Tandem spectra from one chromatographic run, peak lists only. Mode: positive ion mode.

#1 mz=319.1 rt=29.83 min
m/z: 319.3 319.1 317.2
RelativeIntensity: 401 999 612

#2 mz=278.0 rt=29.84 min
m/z: 278.2 278.0 276.1
RelativeIntensity: 46 999 927

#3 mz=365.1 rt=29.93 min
m/z: 365.1 363.2
RelativeIntensity: 547 999

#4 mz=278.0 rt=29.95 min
m/z: 278.1 276.4 276.1
RelativeIntensity: 940 133 999

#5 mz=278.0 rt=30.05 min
m/z: 278.4 278.1 276.4 276.0
RelativeIntensity: 56 999 230 671

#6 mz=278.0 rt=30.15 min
m/z: 278.2 277.9 276.2 276.0
RelativeIntensity: 999 455 75 341

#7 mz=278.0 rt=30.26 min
m/z: 278.2 277.9 276.2 276.0
RelativeIntensity: 999 358 73 51

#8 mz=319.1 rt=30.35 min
m/z: 319.2 319.1 317.2
RelativeIntensity: 269 642 999

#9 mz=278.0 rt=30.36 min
m/z: 278.2 276.2 276.0
RelativeIntensity: 999 74 55

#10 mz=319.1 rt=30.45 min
m/z: 319.2 319.1 317.2
RelativeIntensity: 231 898 999

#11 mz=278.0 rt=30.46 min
m/z: 278.4 278.1 276.1
RelativeIntensity: 248 999 395

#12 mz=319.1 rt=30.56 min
m/z: 319.3 319.1 317.1
RelativeIntensity: 41 675 999

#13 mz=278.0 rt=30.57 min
m/z: 278.2 276.2 276.0
RelativeIntensity: 999 44 609

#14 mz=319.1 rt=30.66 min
m/z: 319.4 319.1 317.1
RelativeIntensity: 38 999 577

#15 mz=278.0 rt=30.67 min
m/z: 278.2 276.0
RelativeIntensity: 999 548

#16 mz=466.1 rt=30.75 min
m/z: 464.4 464.1
RelativeIntensity: 214 999

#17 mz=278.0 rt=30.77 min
m/z: 278.4 278.1 275.3
RelativeIntensity: 102 999 529

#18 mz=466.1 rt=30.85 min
m/z: 466.3 464.4
RelativeIntensity: 999 399

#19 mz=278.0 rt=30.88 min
m/z: 278.1 276.2 275.3
RelativeIntensity: 999 136 263

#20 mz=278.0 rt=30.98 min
m/z: 278.2 277.9 276.2
RelativeIntensity: 999 277 325

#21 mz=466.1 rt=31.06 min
m/z: 466.3 464.4 464.2
RelativeIntensity: 999 45 340

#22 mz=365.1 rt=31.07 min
m/z: 365.4 365.2 364.4
RelativeIntensity: 118 999 107

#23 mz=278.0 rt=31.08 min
m/z: 278.2 277.9 276.2
RelativeIntensity: 999 663 561

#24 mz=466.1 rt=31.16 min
m/z: 466.3 464.4
RelativeIntensity: 999 61

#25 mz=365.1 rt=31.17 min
m/z: 365.4 365.2 364.2
RelativeIntensity: 233 999 182

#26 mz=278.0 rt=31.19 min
m/z: 278.2 277.9 276.2
RelativeIntensity: 999 202 235

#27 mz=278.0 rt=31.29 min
m/z: 278.2 277.8 276.3 276.0
RelativeIntensity: 999 311 65 286

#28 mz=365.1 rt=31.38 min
m/z: 365.5 365.2 362.9
RelativeIntensity: 254 999 31

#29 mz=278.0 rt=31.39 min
m/z: 278.2 277.8 276.3 276.0 275.7
RelativeIntensity: 999 260 250 238 90

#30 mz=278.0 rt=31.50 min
m/z: 278.2 277.9 276.3 276.1 275.7
RelativeIntensity: 999 254 140 205 73

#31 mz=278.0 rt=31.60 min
m/z: 278.2 277.9 276.1
RelativeIntensity: 999 471 429

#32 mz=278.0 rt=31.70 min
m/z: 278.2 278.0 276.2
RelativeIntensity: 607 999 691

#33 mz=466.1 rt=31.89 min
m/z: 466.3 465.5 465.2
RelativeIntensity: 923 89 999

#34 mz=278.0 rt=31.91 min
m/z: 278.2 277.9 276.1
RelativeIntensity: 999 541 300

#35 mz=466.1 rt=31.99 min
m/z: 466.2 465.5 465.2
RelativeIntensity: 797 165 999

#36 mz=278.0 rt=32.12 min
m/z: 278.0 276.1
RelativeIntensity: 423 999

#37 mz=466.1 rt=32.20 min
m/z: 466.4 466.2 466.0 465.3
RelativeIntensity: 135 999 290 294

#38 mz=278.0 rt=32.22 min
m/z: 278.1 276.1
RelativeIntensity: 999 317

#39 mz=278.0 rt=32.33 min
m/z: 278.1 276.2
RelativeIntensity: 999 25

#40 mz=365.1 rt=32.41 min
m/z: 365.2 364.2
RelativeIntensity: 999 196

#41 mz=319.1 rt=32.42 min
m/z: 319.4 319.1 317.1
RelativeIntensity: 30 999 90

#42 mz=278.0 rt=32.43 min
m/z: 278.3 278.1 276.2 275.9 275.6
RelativeIntensity: 121 999 28 217 129

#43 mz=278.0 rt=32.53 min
m/z: 278.2 276.2 276.0 275.6
RelativeIntensity: 999 122 371 166

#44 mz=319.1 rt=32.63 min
m/z: 319.2 317.2 317.0
RelativeIntensity: 999 49 318

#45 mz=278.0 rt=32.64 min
m/z: 278.1 276.2 276.1
RelativeIntensity: 999 86 314

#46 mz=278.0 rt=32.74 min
m/z: 278.2 276.2
RelativeIntensity: 999 209

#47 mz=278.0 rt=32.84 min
m/z: 278.1 276.2
RelativeIntensity: 999 485

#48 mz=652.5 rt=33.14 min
m/z: 634.3 633.4 617.3 429.3 353.1 345.2 329.1 315.1 288.0 255.1
RelativeIntensity: 653 581 462 579 639 999 583 559 599 484

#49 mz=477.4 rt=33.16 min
m/z: 459.2 443.2 441.2 403.2 402.1 329.0 269.1 255.1 197.1 169.2
RelativeIntensity: 879 219 309 999 291 653 415 750 391 275

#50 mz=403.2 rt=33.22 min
m/z: 371.2 370.0 271.1 269.2 211.0 209.2 196.9 194.9 138.2 137.3
RelativeIntensity: 370 173 999 217 489 392 454 156 498 208

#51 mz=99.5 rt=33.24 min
m/z: 99.8 99.2
RelativeIntensity: 315 999

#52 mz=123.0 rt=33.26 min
m/z: 123.3 122.5
RelativeIntensity: 999 22

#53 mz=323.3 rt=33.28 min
m/z: 323.6 323.3 306.1 305.5 305.2 288.3 287.1 265.1 186.2 149.1
RelativeIntensity: 193 999 293 168 907 215 228 253 163 201

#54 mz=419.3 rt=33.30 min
m/z: 401.2 345.1 333.2 329.0 312.0 271.0 255.2 211.0 197.1 123.2
RelativeIntensity: 447 999 307 376 426 860 433 372 318 348

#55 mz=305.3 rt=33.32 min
m/z: 277.2 193.9 193.5 193.1 178.1 173.1 151.2 95.4
RelativeIntensity: 178 254 115 999 179 63 106 57

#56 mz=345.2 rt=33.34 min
m/z: 313.1 271.5 271.1 252.9 213.4 212.9 197.3 196.8 194.9 165.4
RelativeIntensity: 681 77 946 198 78 786 91 999 218 400

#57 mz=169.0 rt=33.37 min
m/z: 151.2 150.1 142.2 141.2 123.3 111.3 110.3 109.7 109.4
RelativeIntensity: 380 43 52 130 227 46 81 193 999

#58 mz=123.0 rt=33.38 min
m/z: 123.3 122.3
RelativeIntensity: 999 20

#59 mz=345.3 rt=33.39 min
m/z: 345.2 327.2 311.2 309.2 271.0 239.0 217.1 213.0 209.1 137.2
RelativeIntensity: 999 463 361 197 843 233 181 195 198 167

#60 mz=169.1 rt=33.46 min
m/z: 169.1 152.1 151.2 150.2 141.2 127.2 123.3 110.2 109.7 109.3
RelativeIntensity: 72 46 193 88 118 59 200 118 155 999

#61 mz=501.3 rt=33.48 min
m/z: 466.3 388.1 385.1 369.9 341.1 313.2 296.8 282.1 254.1 241.1
RelativeIntensity: 999 333 480 569 528 500 676 673 404 476

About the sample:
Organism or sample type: Heteropterys umbellata
Mass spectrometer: Amazon SL (Bruker Daltonics amaZon series)
Sample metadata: method: LC-MS/MS MRM positive mode, ion trap; material: leaves; extract: 80% ethanol
Study: Quantification and validation (MRM) of analysis - compounds isolated from Heteropterys umbellata (Malpighiaceae)
